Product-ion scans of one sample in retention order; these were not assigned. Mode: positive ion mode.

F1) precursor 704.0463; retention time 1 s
84.0800 4
84.9603 4
417.0273 4
602.0168 12
622.0391 4
644.0112 100
645.0113 13

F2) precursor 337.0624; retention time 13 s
104.1069 5
132.0031 53
138.0536 12
146.0192 39
160.0356 9
164.0291 5
175.0454 27
178.0098 23
189.0612 13
203.0424 6
203.0770 31
204.0251 68
217.0578 7
221.0201 17
221.0537 11
233.0513 18
235.0675 14
247.0655 5
261.0467 13
279.0572 78
280.0605 9
337.0622 100

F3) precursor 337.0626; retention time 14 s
132.0040 53
133.0073 10
136.0761 15
138.0534 14
146.0200 48
160.0336 15
175.0453 25
178.0102 32
203.0753 39
204.0251 68
217.0563 14
221.0171 15
221.0559 12
231.0574 14
233.0499 20
235.0648 26
261.0449 29
279.0577 59
280.0608 9
289.0548 11
317.0579 25
337.0633 100

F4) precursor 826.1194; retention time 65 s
188.0714 32
189.0751 4
205.0980 15
622.0291 100
623.0327 16
624.0385 3

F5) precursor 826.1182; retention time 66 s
188.0709 38
189.0747 4
205.0982 16
622.0286 100
623.0346 12

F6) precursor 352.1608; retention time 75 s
83.0581 6
86.0945 13
93.0456 7
110.0712 100
139.1224 4
157.1364 6
158.0898 10
159.0806 5
164.1157 20
169.0987 5
175.1179 23
187.0751 6
187.1092 18
209.1398 17
215.1048 11
271.1806 7
288.9894 5
334.1526 5

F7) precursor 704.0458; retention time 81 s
602.0212 15
622.0231 6
644.0109 100
645.0176 14

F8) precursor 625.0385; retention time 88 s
477.9909 4
540.0065 12
558.0177 4
622.0289 100
623.0319 18

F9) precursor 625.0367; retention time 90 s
477.9907 5
540.0059 12
558.0173 4
622.0286 100
623.0311 20

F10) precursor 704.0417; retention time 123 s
84.0817 10
582.0207 5
602.0186 16
622.0410 6
644.0104 100
645.0105 13

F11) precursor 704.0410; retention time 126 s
602.0203 13
622.0256 8
644.0121 100
645.0081 6

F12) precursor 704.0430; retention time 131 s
602.0401 8
622.0281 6
644.0112 100
645.0183 15

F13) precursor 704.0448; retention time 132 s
602.0151 18
644.0128 100
645.0150 15

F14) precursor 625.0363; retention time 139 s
477.9896 4
540.0066 12
558.0186 4
622.0289 100
623.0318 18

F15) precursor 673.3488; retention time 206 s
105.0645 21
129.1040 23
130.0880 13
147.1134 16
159.0909 35
199.0712 14
216.0986 100
217.1042 15
242.1508 21
311.1379 14
324.1555 27
329.1807 23
333.1931 36
502.2783 20
559.2956 27
573.3093 32
574.3103 15
656.3390 87
657.3434 23
670.3731 51
670.8738 46
671.3781 22

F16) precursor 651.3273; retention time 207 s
110.0709 10
166.0620 13
167.0936 19
175.1190 11
195.0882 26
211.1200 15
221.1041 7
222.0877 16
223.1574 6
233.1289 7
239.1147 100
240.1176 12
251.1501 6
288.2030 11
334.1890 5
350.1843 8
352.1991 48
353.2024 9
417.2470 11
423.2357 14
600.8001 5
651.3266 18

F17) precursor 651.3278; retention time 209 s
110.0716 10
122.0715 4
166.0612 10
167.0934 15
175.1195 13
195.0882 19
204.0790 5
211.1205 8
221.1028 4
222.0884 13
223.1572 5
233.1303 5
239.1140 100
240.1176 8
251.1526 7
288.2018 9
350.1852 6
352.1986 36
353.2036 8
417.2494 10
423.2341 11
651.3293 13

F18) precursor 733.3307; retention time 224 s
120.0813 17
159.0795 13
175.0716 28
175.1216 25
185.0556 51
187.0719 26
203.0680 22
242.0787 53
244.0907 15
260.0871 21
274.1033 14
341.1103 21
359.1214 19
361.1341 13
389.1320 16
428.1398 13
445.2487 42
446.2537 18
561.1778 17
574.2923 51
645.3290 100
646.3325 36

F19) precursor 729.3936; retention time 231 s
129.1012 37
169.1337 25
184.1087 31
197.1298 18
212.1393 48
213.0870 15
213.1395 12
269.1236 12
276.1382 55
294.1834 8
326.1719 32
353.2191 14
388.1953 8
397.2372 7
416.1972 11
425.2399 11
472.2647 12
522.2955 10
545.2745 8
562.2986 100
563.3007 39
729.3934 49

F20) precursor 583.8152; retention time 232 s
129.1031 6
133.0591 11
136.0774 6
155.0828 37
169.1338 12
173.0563 10
190.0844 8
197.1295 11
198.1271 6
213.0871 38
270.1064 14
287.1343 100
288.1410 12
298.1758 7
312.1556 6
326.1717 34
353.2180 12
354.2111 6
397.2433 10
425.2426 12
522.2885 14
558.0187 14

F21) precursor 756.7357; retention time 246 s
136.0761 10
172.0769 4
173.1295 36
174.1320 6
181.0966 5
201.1251 18
229.1199 15
246.0765 6
258.1465 7
263.1013 6
269.1287 11
270.1080 9
277.1598 4
280.1281 13
287.1353 5
313.1892 7
348.1935 7
389.1837 10
394.2083 5
417.1793 10
434.2043 100
443.2874 9

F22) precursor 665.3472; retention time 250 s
86.0955 14
120.0816 16
155.0811 30
166.0832 10
169.1335 11
212.1396 19
213.0879 12
263.1004 14
269.1264 53
270.1101 49
280.1306 13
326.1710 34
337.1482 15
353.2177 11
389.1841 25
397.2443 13
417.1813 13
425.2388 11
426.2454 13
434.2044 100
435.2078 33
522.2946 10

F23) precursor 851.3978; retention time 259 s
86.0956 20
104.0525 18
187.1447 45
212.1033 15
215.1385 60
343.1460 13
344.1823 100
345.1845 16
385.1329 11
429.2703 10
457.2651 39
471.1844 44
472.1773 21
585.2624 60
585.7679 46
586.2625 17
635.2910 12
682.2776 23
683.2741 10
785.3910 17
813.3170 17
814.3127 12

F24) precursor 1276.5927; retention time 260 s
175.1201 10
187.1457 14
215.1386 50
216.1443 10
243.1350 9
344.1824 100
345.1874 14
457.2662 25
458.2711 10
471.1835 40
472.1747 16
926.4055 11
957.4305 8
1047.9634 26
1048.4552 39
1048.9680 22
1049.4600 25
1049.9540 12
1169.5219 53
1170.5269 34
1171.5127 10
1276.5961 46

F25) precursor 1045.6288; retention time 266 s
169.1328 4
197.1292 5
199.1820 2
227.1760 3
310.2129 4
324.2288 2
330.1746 2
381.2152 4
382.2161 2
423.2970 5
439.2584 5
440.2565 2
510.2575 5
526.2961 2
536.3835 2
552.3392 2
623.3463 5
665.4301 2
752.4631 2
819.4624 11
820.4670 5
1045.6293 100

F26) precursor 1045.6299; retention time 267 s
169.1322 3
197.1287 4
227.1756 3
263.1067 4
294.1823 3
302.1477 2
310.2122 8
324.2284 3
381.2122 6
395.2986 3
423.2982 3
439.2564 6
508.2858 2
510.2596 7
511.2605 2
623.3375 6
624.3510 2
665.4254 3
798.3520 6
819.4611 9
820.4706 5
1045.6306 100

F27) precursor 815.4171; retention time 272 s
110.0709 46
175.1199 18
225.0991 22
304.1039 11
322.1161 23
340.1269 49
341.1283 8
399.1626 8
401.2862 8
409.1461 16
427.1581 35
428.1591 9
522.2332 15
540.2413 10
641.2903 7
661.3678 7
714.3873 14
714.8914 12
806.4102 16
806.9089 14
807.4125 8
815.4171 100

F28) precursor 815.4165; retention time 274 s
110.0711 65
175.1197 26
197.1060 9
225.0989 25
292.1067 8
304.1053 11
312.1331 12
322.1153 25
340.1266 53
341.1322 13
399.1621 8
409.1443 17
427.1604 35
522.2300 18
540.2373 12
661.3713 9
714.3898 10
714.8863 9
806.4082 15
806.9084 20
807.4114 8
815.4152 100

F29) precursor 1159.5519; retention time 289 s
120.0802 8
245.0921 7
279.1370 7
376.1902 100
377.1971 11
378.1930 7
421.2268 7
463.2233 30
464.2203 7
536.2466 18
551.2631 7
697.3391 7
757.3691 8
766.3551 9
784.3649 16
785.3691 11
847.4383 10
848.4404 6
911.4302 58
912.4314 41
913.4402 16
1159.5471 94

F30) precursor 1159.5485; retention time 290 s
245.0978 15
274.1574 15
279.1328 8
302.1498 17
312.1891 11
376.1905 100
377.1944 25
378.1869 10
421.2227 8
449.2199 11
463.2255 41
536.2543 20
537.2554 12
550.2565 8
610.2889 11
766.3529 10
784.3629 16
847.4332 11
911.4300 52
912.4379 41
913.4263 15
1159.5453 81

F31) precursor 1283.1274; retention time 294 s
129.1019 15
171.0758 11
242.1150 12
242.1896 12
331.1616 28
460.1868 10
462.2186 41
478.1954 25
575.3022 46
576.3047 17
630.2465 11
648.2612 11
666.2749 12
674.3723 15
761.4044 43
762.4072 15
829.3511 9
874.4897 13
875.5018 9
930.3822 9
1100.5087 8
1283.1235 100

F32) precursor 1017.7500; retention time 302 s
120.0804 18
156.0775 7
187.0853 13
211.1430 8
246.1240 59
247.1257 7
249.1245 6
270.1232 7
274.1200 100
275.1220 12
277.1192 15
383.1808 6
421.1901 23
422.1909 9
550.2324 18
551.2339 8
552.2071 9
569.2311 55
570.2319 20
765.3538 38
766.3544 20
836.3933 9

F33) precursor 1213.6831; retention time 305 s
169.1350 10
197.1297 5
294.1810 2
310.2145 6
367.2370 4
381.2145 6
395.2301 8
439.2570 8
492.2788 3
508.2816 3
510.2584 6
526.2922 3
563.3543 3
591.3500 8
623.3351 5
624.3419 2
704.4296 3
705.4312 2
819.4664 8
820.4632 3
821.4679 2
1213.6841 100

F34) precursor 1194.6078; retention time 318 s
101.0701 26
197.1309 17
217.1355 16
221.1314 14
244.1661 58
249.1226 21
266.1508 13
377.1824 100
378.1890 20
391.2346 64
462.2794 12
490.2672 59
491.2661 23
518.2611 13
638.3496 14
710.3827 16
807.4092 14
824.4615 14
857.4443 12
875.9399 20
989.5071 16
1007.5301 21

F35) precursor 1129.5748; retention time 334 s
141.1030 8
169.0974 26
191.1036 7
230.1140 5
270.1448 13
287.1348 3
288.1560 100
289.1577 13
341.1471 4
359.1609 3
398.2030 5
400.2228 4
416.2154 6
472.2417 6
529.2628 3
571.3079 7
574.2832 6
687.3705 4
816.4078 6
832.4260 4
945.4963 4

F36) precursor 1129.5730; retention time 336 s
141.1031 5
169.0969 15
173.0875 4
191.1029 5
212.1047 3
270.1439 16
288.1559 100
289.1589 12
341.1409 4
400.2146 7
416.2147 5
444.2526 4
553.2968 7
571.2944 4
574.2726 5
644.0114 5
687.3617 4
775.3967 4
816.4093 6
833.4182 4
945.5064 5
1032.5356 4

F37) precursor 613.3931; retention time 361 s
149.1308 4
215.1784 5
229.1970 9
255.2133 4
365.3210 100
366.3255 31
383.3302 43
384.3325 18
401.3469 6
559.3574 8
560.3735 6

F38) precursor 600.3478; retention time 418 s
98.9844 3
122.0598 4
155.0107 16
173.0195 3
188.0941 3
220.0381 9
247.2405 3
261.0359 4
265.2525 7
276.0630 4
335.0717 4
339.2906 100
340.2942 22
341.2988 4
516.3097 8
517.3116 3

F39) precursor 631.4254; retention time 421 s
317.1794 37
318.1833 7
335.1904 100
336.1931 18
353.2000 87
354.2036 16
355.2047 3
371.2100 4
595.4011 3

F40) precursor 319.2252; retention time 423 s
91.0558 9
98.9739 13
110.9741 31
128.9852 31
146.9943 12
153.0223 9
159.1095 9
165.0073 9
179.0174 10
181.0564 9
250.0903 14
301.2140 16
302.2122 10
309.1420 12
317.1790 100
319.2213 40

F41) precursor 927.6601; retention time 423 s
317.1800 35
318.1843 7
335.1908 100
336.1937 20
341.2082 6
353.2019 93
354.2045 17
371.2126 14
595.4041 52
596.4080 22
597.4093 4
613.4137 26
614.4158 12
631.4247 25
632.4264 9

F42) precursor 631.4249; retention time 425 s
293.1509 4
317.1794 49
318.1841 11
335.1905 100
336.1927 23
353.2007 83
354.2038 17

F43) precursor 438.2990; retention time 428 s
72.0813 3
84.0810 4
155.0099 6
266.2861 100
267.2894 25
284.2961 36
285.2981 8
335.1900 4
341.1808 7
343.2164 3
353.1989 7
359.1960 4
364.2667 6
420.2898 6

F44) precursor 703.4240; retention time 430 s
339.1877 9
341.1769 8
359.1913 24
360.2017 6
361.2349 6
365.1807 59
366.1839 25
367.2138 10
377.2023 12
383.1901 100
384.1902 26
385.1966 9
389.2115 12
401.1992 16
405.1778 6
406.1804 5
644.0103 8
665.3818 6

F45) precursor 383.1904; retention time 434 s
97.9680 6
98.9745 5
146.9950 8
169.0194 7
189.0259 5
191.0372 16
209.0515 14
210.0541 5
211.0613 6
227.0586 12
235.0648 5
237.0780 4
244.0835 4
275.0941 5
291.0875 5
293.1018 4
317.1579 5
365.1798 100
366.1853 15
367.1917 15
368.1976 5
383.1878 34

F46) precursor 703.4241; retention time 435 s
341.1794 14
359.1900 29
360.1949 5
365.1804 79
366.1840 16
367.1909 14
368.1982 5
377.2031 13
381.1699 4
382.2495 3
383.1902 100
383.2527 6
384.1945 30
385.2018 19
386.2118 4
387.1812 4
401.1992 10
701.4091 3

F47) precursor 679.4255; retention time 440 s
341.1791 94
342.1864 12
343.1961 13
345.2345 3
359.1904 100
360.1942 20
361.2071 42
362.2088 6
365.1805 6
365.2127 3
367.2248 5
377.2009 15
379.2177 22
383.1837 6
385.2112 3

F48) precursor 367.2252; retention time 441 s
91.0531 59
117.0668 28
119.0833 43
122.0919 37
129.0740 21
131.0852 35
133.1007 51
145.1005 29
147.1141 20
149.1347 26
157.0992 21
159.1136 24
160.1160 32
174.1257 26
183.1189 21
197.1361 25
202.1242 57
220.1353 50
324.3217 22
349.2201 37
352.2638 39
367.2220 100

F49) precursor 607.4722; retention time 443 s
93.0719 25
95.0864 32
121.1001 34
133.1029 33
151.1460 26
157.1007 30
175.1469 40
199.1477 30
201.1642 36
213.1674 32
239.1799 33
291.2309 26
303.2350 35
329.2492 25
339.2332 32
343.2666 25
345.2746 32
369.2777 26
401.3425 38
409.3168 25
591.4756 39
607.4727 100

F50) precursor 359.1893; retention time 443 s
110.9744 18
117.0710 7
123.0120 8
133.0339 8
146.9964 19
156.0911 7
157.0256 7
165.0082 7
191.0407 18
208.0756 7
209.0477 9
227.0592 9
268.1005 7
269.1050 10
341.1804 46
342.1812 23
343.1949 100
344.1953 18
359.1879 27

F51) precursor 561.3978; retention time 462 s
125.0472 4
128.1054 2
194.1266 3
241.1260 3
259.1410 2
377.1577 2
523.3853 2
540.3851 3
541.3893 2
559.3686 3
561.3962 100

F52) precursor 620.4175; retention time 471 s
269.9379 5
289.9462 5
290.9299 4
329.9619 4
331.9552 13
333.9478 3
351.9604 10
352.9431 3
353.9536 5
373.9649 4
393.9725 21
413.9782 15
415.9738 15
455.9904 19
457.9852 8
475.9944 20
477.9898 42
478.9880 3
540.0063 100
541.0099 13
558.0167 32
559.0231 3

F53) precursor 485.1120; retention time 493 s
93.0694 5
95.0843 6
97.1015 6
123.0828 6
137.1315 5
141.1267 7
149.1343 6
189.1637 5
485.1127 100

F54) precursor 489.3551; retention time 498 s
79.0541 6
109.0984 6
487.1133 5
487.3323 23
489.3543 100

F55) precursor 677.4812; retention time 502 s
225.0720 3
313.2085 4
331.2152 9
349.2233 5
350.2597 22
350.7287 4
350.7729 9
351.2249 7
353.2084 4
353.2667 52
354.2704 6
367.1937 14
373.2089 11
374.2124 5
677.4822 100

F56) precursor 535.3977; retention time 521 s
219.1373 6
339.2520 100
340.2532 19
533.3748 5
535.3937 15

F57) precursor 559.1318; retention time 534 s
149.0441 2
207.0320 2
223.0632 3
224.0637 4
225.0591 4
226.0368 2
226.0618 2
227.0403 3
281.0502 2
283.0505 3
285.0125 3
286.0116 3
287.0097 3
299.0611 3
300.0618 2
301.0618 3
339.2496 5
356.0699 4
357.0699 8
359.0669 2
557.3961 2
559.1310 100

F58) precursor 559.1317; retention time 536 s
80.9471 4
223.0615 5
224.0649 8
225.0586 4
267.0005 4
285.0135 4
299.0634 4
301.0548 4
339.2501 5
355.0711 4
356.0674 4
357.0710 8
358.0688 7
557.3764 6
559.1305 100

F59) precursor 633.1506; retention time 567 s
149.0449 2
223.0625 4
225.0409 2
225.0608 3
266.9980 2
268.9948 2
281.0531 2
285.0067 2
286.0112 3
287.0098 4
299.0628 4
300.0637 3
301.0609 2
355.0699 5
356.0721 5
357.0678 12
358.0689 3
360.0324 2
372.0997 2
373.0992 2
631.4550 2
633.1494 100

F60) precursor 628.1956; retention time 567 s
73.0468 11
167.0554 8
223.0640 50
224.0631 11
225.0449 20
266.9983 12
281.0514 12
285.0104 35
286.0100 10
297.0833 8
299.0625 34
300.0630 8
341.0186 7
355.0707 100
356.0705 31
357.0691 19
359.0292 19
360.0303 8
361.0304 6
371.1025 21
372.1007 7
429.0907 8

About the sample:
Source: Homo sapiens
MS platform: maXis
Run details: extract: ethanol-water (9:1); clinical group: HIV infection; material: blood plasma; method: C18 reverse phase, positive ESI, Bruker maXis Impact HD
Data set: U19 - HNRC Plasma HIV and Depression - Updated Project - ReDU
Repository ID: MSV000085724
